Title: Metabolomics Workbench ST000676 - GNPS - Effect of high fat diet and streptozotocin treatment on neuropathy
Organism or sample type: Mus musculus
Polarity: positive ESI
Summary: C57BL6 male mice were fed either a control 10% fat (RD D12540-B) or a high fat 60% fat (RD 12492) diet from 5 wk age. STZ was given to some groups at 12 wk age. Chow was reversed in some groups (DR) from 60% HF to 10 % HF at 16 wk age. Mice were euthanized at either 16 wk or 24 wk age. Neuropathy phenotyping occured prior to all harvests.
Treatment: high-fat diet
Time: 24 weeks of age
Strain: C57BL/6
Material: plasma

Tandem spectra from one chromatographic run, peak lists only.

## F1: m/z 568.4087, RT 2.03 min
* [510.356,100%]
* [568.409,15%]
* [184.073,12%]
* [492.346,8%]
* [104.107,2%]

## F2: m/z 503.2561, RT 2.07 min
* [503.258,100%]
* [447.190,53%]
* [313.115,17%]
* [227.045,8%]
* [313.131,8%]
* [435.170,8%]
* [283.107,7%]
* [369.186,5%]
* [257.054,4%]
* [83.051,3%]
* [133.073,3%]
* [175.018,3%]
* [362.279,3%]
* [391.133,3%]
* [229.003,2%]
* [88.112,2%]
* [183.041,2%]
* [486.296,2%]
* [156.095,2%]
* [419.206,2%]

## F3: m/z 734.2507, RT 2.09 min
* [616.174,100%]
* [674.222,24%]
* [630.310,5%]
* [184.071,3%]
* [638.164,3%]

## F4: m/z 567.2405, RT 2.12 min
* [567.237,100%]
* [447.277,16%]
* [59.062,14%]
* [526.241,5%]
* [509.381,4%]
* [508.255,4%]
* [507.296,4%]
* [508.246,3%]
* [403.285,3%]
* [507.263,2%]
* [184.073,2%]
* [507.329,2%]
* [526.206,1%]

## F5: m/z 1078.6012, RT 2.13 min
* [531.273,100%]
* [548.300,49%]
* [590.331,14%]
* [397.201,8%]
* [589.328,8%]
* [411.179,5%]
* [119.085,4%]
* [307.118,3%]
* [263.128,2%]

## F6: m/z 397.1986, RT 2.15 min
* [397.201,100%]
* [119.087,44%]
* [263.126,10%]
* [380.297,6%]
* [379.292,6%]
* [197.129,4%]
* [133.069,4%]
* [296.195,3%]
* [199.106,3%]
* [198.133,3%]
* [380.338,3%]
* [135.081,2%]
* [171.114,2%]
* [119.028,2%]
* [231.087,2%]
* [107.084,2%]
* [287.146,2%]
* [91.053,2%]
* [149.021,2%]
* [89.059,1%]
* [295.189,1%]
* [133.094,1%]
* [90.065,1%]
* [156.090,1%]
* [337.168,1%]
* [288.240,1%]
* [119.041,1%]

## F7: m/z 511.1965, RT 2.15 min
* [511.198,100%]
* [455.136,44%]
* [184.073,9%]
* [493.347,4%]
* [185.075,2%]
* [104.106,2%]

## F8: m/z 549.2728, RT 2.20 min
* [532.276,100%]
* [119.086,44%]
* [120.089,19%]
* [398.205,19%]
* [263.128,14%]
* [133.065,11%]
* [264.131,11%]
* [412.184,11%]
* [397.201,8%]
* [531.272,6%]
* [307.117,5%]
* [411.179,5%]
* [308.121,5%]
* [134.068,4%]
* [489.217,4%]
* [377.088,3%]
* [236.151,3%]
* [235.148,2%]

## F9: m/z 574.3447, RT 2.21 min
* [279.159,100%]
* [149.022,45%]
* [205.085,35%]
* [184.074,10%]
* [296.187,5%]
* [556.369,5%]
* [533.173,3%]
* [88.113,3%]
* [557.285,2%]

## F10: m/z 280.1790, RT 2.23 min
* [150.026,100%]
* [149.023,98%]
* [206.089,17%]
* [205.086,6%]
* [121.029,5%]
* [122.031,4%]

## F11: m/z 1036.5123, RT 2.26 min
* [531.276,100%]
* [548.299,59%]
* [546.353,39%]
* [547.360,31%]
* [548.368,15%]
* [916.526,7%]
* [524.371,5%]
* [506.345,5%]
* [1005.455,4%]
* [428.379,4%]
* [263.129,4%]
* [104.106,4%]
* [506.369,3%]
* [976.476,3%]
* [976.546,3%]
* [525.362,3%]
* [119.081,3%]
* [397.199,3%]
* [371.385,3%]
* [916.497,3%]
* [562.329,2%]
* [547.394,2%]
* [506.254,2%]
* [1005.592,2%]

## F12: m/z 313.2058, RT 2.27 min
* [295.193,100%]
* [149.021,28%]
* [91.055,19%]
* [205.087,7%]

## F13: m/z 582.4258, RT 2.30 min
* [524.370,100%]
* [184.073,16%]
* [582.424,15%]
* [506.361,7%]

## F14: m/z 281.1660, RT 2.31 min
* [151.028,100%]
* [150.026,75%]
* [149.022,54%]
* [281.167,22%]
* [207.090,20%]
* [206.089,8%]
* [121.030,5%]
* [205.083,4%]
* [122.031,3%]
* [198.124,3%]
* [123.035,2%]

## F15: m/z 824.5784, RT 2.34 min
* [824.573,100%]
* [546.354,65%]
* [465.239,15%]
* [487.279,12%]
* [568.341,7%]

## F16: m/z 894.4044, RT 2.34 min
* [616.174,100%]
* [894.393,94%]
* [638.162,67%]
* [546.343,39%]
* [487.278,30%]
* [594.166,22%]
* [547.374,18%]
* [876.527,16%]
* [503.247,15%]
* [547.351,15%]
* [546.374,13%]
* [562.339,10%]
* [548.361,10%]
* [104.107,9%]
* [835.454,7%]
* [806.024,7%]
* [711.484,6%]
* [524.368,6%]
* [562.304,4%]
* [548.382,4%]
* [521.141,4%]
* [806.496,3%]

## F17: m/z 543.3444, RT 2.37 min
* [543.345,100%]
* [506.361,14%]
* [104.107,7%]
* [513.807,5%]
* [459.217,3%]
* [341.307,3%]
* [506.295,3%]
* [447.219,2%]
* [240.100,1%]
* [503.237,1%]
* [162.947,1%]
* [316.956,1%]
* [541.610,1%]
* [504.803,1%]
* [373.200,1%]
* [541.637,1%]
* [447.300,1%]
* [86.098,1%]
* [184.076,1%]
* [236.984,1%]

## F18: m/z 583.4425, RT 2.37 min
* [525.375,100%]
* [524.371,13%]
* [184.073,8%]
* [507.365,6%]

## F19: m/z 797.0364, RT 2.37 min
* [546.354,100%]
* [524.372,76%]
* [487.279,22%]
* [797.040,19%]
* [506.359,5%]
* [184.073,5%]
* [547.364,2%]

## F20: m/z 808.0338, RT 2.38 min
* [546.354,100%]
* [808.031,31%]
* [487.281,18%]
* [547.359,3%]

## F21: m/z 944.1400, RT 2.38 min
* [944.139,100%]
* [546.354,26%]
* [816.021,16%]
* [547.356,5%]
* [104.109,3%]
* [546.387,3%]
* [805.025,3%]
* [901.481,2%]
* [815.982,2%]
* [487.285,2%]
* [487.310,2%]
* [547.390,2%]
* [884.419,1%]
* [487.268,1%]
* [816.079,1%]
* [786.503,1%]
* [840.542,1%]
* [488.279,1%]

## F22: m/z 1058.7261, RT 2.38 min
* [1047.737,100%]
* [1058.722,95%]
* [524.372,19%]
* [546.354,10%]
* [1048.745,6%]

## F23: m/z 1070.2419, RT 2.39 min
* [546.354,100%]
* [547.358,45%]
* [487.280,23%]
* [488.287,5%]

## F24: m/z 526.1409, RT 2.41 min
* [184.074,100%]
* [508.368,70%]
* [185.077,45%]
* [186.078,28%]
* [104.108,25%]
* [507.363,12%]
* [105.111,9%]
* [125.000,7%]
* [343.312,6%]
* [86.098,5%]
* [342.309,4%]
* [449.294,3%]
* [506.361,3%]
* [166.063,2%]
* [258.111,2%]
* [106.113,2%]
* [341.305,2%]

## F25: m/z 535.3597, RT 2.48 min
* [524.370,100%]
* [535.356,26%]
* [487.279,26%]
* [184.071,10%]
* [506.367,7%]
* [104.108,5%]
* [490.310,3%]
* [506.345,3%]
* [341.297,2%]
* [525.375,2%]

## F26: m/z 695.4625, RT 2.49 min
* [554.334,100%]
* [695.462,41%]
* [580.537,23%]
* [104.107,7%]
* [605.188,5%]
* [562.318,4%]
* [524.371,3%]
* [664.271,3%]
* [661.217,3%]
* [546.349,3%]
* [262.086,3%]
* [554.839,2%]

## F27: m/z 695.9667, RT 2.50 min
* [554.835,100%]
* [695.964,45%]
* [554.334,40%]
* [580.539,9%]
* [104.107,9%]
* [636.161,8%]
* [562.322,6%]
* [664.262,4%]
* [605.200,4%]
* [262.082,3%]
* [555.336,3%]
* [546.345,3%]
* [487.280,2%]

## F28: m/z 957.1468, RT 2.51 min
* [957.144,100%]
* [546.350,35%]
* [617.182,18%]
* [816.017,14%]
* [616.178,8%]
* [104.108,5%]
* [487.273,4%]
* [675.246,3%]
* [901.465,3%]
* [816.510,2%]
* [786.483,2%]
* [675.214,2%]
* [524.382,2%]
* [547.345,1%]
* [674.216,1%]
* [674.250,1%]
* [533.820,1%]
* [492.335,1%]

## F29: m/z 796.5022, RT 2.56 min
* [736.273,100%]
* [796.497,89%]
* [637.309,35%]
* [638.308,26%]
* [659.290,22%]
* [654.327,21%]
* [660.293,16%]
* [301.142,10%]
* [581.242,9%]
* [184.073,7%]
* [735.249,7%]
* [659.313,7%]
* [655.328,6%]
* [735.278,6%]
* [737.408,5%]
* [519.406,4%]
* [655.356,4%]
* [582.254,4%]
* [657.310,4%]
* [754.299,3%]
* [613.408,3%]
* [160.094,3%]
* [546.364,3%]
* [755.232,3%]
* [736.419,2%]
* [737.381,2%]
* [736.101,2%]

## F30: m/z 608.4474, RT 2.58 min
* [550.387,100%]
* [184.073,21%]
* [532.378,6%]
* [590.374,5%]
* [313.140,5%]
* [104.107,3%]
* [465.240,3%]
* [567.245,2%]
* [591.360,2%]

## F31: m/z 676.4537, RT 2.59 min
* [616.177,100%]
* [676.452,52%]
* [184.072,10%]
* [557.167,4%]

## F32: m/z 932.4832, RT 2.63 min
* [637.306,100%]
* [654.331,48%]
* [932.482,13%]
* [581.243,9%]

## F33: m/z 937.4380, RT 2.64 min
* [659.288,100%]
* [937.441,96%]
* [301.141,40%]
* [637.307,2%]

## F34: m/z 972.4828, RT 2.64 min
* [637.305,100%]
* [654.333,40%]
* [972.482,34%]
* [581.241,12%]
* [638.309,7%]

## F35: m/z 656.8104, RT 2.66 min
* [637.306,100%]
* [639.312,95%]
* [656.808,35%]
* [583.247,34%]
* [581.241,32%]
* [654.330,15%]
* [640.316,14%]
* [582.247,8%]
* [527.188,7%]
* [525.178,6%]
* [648.290,4%]
* [526.179,3%]
* [638.309,3%]
* [584.248,3%]
* [337.024,3%]
* [393.086,3%]

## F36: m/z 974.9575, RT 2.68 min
* [637.304,100%]
* [974.961,79%]
* [659.287,68%]
* [654.332,22%]
* [638.305,14%]
* [581.237,11%]
* [639.308,7%]
* [966.447,5%]
* [660.286,4%]
* [640.315,3%]
* [655.338,3%]

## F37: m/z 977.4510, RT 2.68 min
* [977.437,100%]
* [659.288,97%]
* [660.295,7%]
* [639.314,2%]

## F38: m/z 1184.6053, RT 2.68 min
* [531.274,100%]
* [1184.602,46%]
* [548.300,14%]
* [637.303,8%]
* [397.202,5%]
* [654.331,3%]
* [411.178,3%]
* [119.085,2%]

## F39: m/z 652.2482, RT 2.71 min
* [635.291,100%]
* [184.072,39%]
* [637.305,5%]
* [579.224,4%]
* [644.325,3%]
* [652.255,3%]

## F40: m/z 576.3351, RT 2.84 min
* [531.272,100%]
* [576.331,95%]
* [119.085,22%]
* [397.203,10%]
* [263.128,8%]
* [411.179,6%]
* [184.074,6%]
* [133.065,5%]
* [558.393,3%]
* [280.163,3%]
* [307.119,3%]
* [279.162,3%]
* [281.162,2%]
* [559.298,2%]
* [235.146,2%]
